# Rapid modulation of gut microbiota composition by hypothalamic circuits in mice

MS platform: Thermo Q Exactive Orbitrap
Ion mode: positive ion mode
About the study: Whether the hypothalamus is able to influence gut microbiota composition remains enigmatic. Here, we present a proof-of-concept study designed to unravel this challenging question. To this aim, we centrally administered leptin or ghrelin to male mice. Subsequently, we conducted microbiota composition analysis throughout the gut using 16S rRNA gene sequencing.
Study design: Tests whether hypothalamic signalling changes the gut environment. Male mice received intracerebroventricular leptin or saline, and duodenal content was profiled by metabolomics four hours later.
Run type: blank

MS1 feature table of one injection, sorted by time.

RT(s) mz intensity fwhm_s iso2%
6 95.060 6.0e6 12 -
9 141.102 8.5e5 13 -
9 102.091 6.0e5 18 -
9 171.113 4.3e5 13 -
9 112.087 3.3e5 13 -
9 155.118 3.3e5 13 -
12 83.060 6.0e7 22 -
12 111.020 4.9e5 64 -
22 84.081 2.9e6 28 -
25 102.091 7.0e5 13 -
28 84.057 4.7e5 35 -
31 81.045 1.4e7 13 -
38 74.096 3.7e6 29 -
41 84.081 4.3e6 39 -
44 81.045 1.2e7 13 -
57 228.196 3.4e6 13 -
57 207.159 2.6e6 13 -
57 224.185 1.3e6 13 -
57 229.141 5.9e5 13 -
61 83.060 9.1e7 26 -
61 182.985 3.0e7 13 3
61 110.020 1.7e7 13 -
61 95.060 6.8e6 84 -
61 74.060 4.7e6 10 -
61 64.016 2.5e6 16 -
61 138.995 2.2e6 13 2
61 180.990 1.9e6 13 -
61 195.123 1.8e6 13 -
61 224.011 1.8e6 13 -
61 141.958 1.7e6 13 -
61 60.045 1.6e6 61 -
61 105.042 1.6e6 71 -
61 432.280 1.5e6 45 -
61 328.915 1.3e6 13 -
61 127.087 1.3e6 13 -
61 476.306 1.2e6 19 -
61 167.013 1.1e6 13 -
61 344.227 1.1e6 67 -
61 76.076 1.0e6 13 -
61 120.102 1.0e6 13 -
